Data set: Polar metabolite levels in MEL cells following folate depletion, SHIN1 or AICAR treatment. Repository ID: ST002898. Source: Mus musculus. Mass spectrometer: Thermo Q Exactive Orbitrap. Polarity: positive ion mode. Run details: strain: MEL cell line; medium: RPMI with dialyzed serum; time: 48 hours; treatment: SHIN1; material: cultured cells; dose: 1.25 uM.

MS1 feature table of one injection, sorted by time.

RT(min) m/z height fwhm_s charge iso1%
2.10 444.281 2.5e5 9 - -
2.10 273.060 2.4e5 4 - -
2.10 288.108 2.4e5 7 - -
2.11 357.181 4.2e5 9 - -
2.11 402.103 3.3e5 14 - -
2.13 144.029 2.0e6 6 - -
2.13 116.034 1.4e6 7 - -
2.13 269.186 1.4e6 9 1 28
2.13 476.307 1.3e6 10 1 27
2.13 702.542 1.2e6 66 1 47
2.13 181.170 1.2e6 10 - -
2.13 182.045 1.0e6 10 - -
2.13 487.304 9.3e5 14 1 41
2.13 172.133 7.5e5 16 - -
2.13 206.102 6.9e5 6 - -
2.13 237.170 6.5e5 7 - -
2.13 171.149 5.9e5 17 - -
2.13 338.159 5.9e5 7 - -
2.13 282.279 5.7e5 22 - -
2.13 508.341 5.5e5 16 - -
2.13 320.098 5.5e5 23 - -
2.13 442.120 4.9e5 6 - -
2.13 221.170 4.9e5 7 - -
2.13 284.088 4.5e5 12 - -
2.13 371.327 4.5e5 10 - -
2.13 251.076 4.3e5 9 - -
2.13 302.305 4.3e5 17 - -
2.13 280.139 4.0e5 7 - -
2.13 436.109 3.9e5 9 - -
2.13 83.067 3.7e5 9 - -
2.13 183.102 3.7e5 6 - -
2.13 263.113 3.6e5 7 - -
2.13 190.108 3.5e5 10 - -
2.13 362.108 3.3e5 17 - -
2.13 532.334 3.1e5 9 - -
2.13 313.176 2.7e5 7 - -
2.13 265.082 2.7e5 4 - -
2.13 421.110 2.6e5 7 - -
2.13 285.130 2.6e5 6 - -
2.13 482.325 8.7e5 17 - -
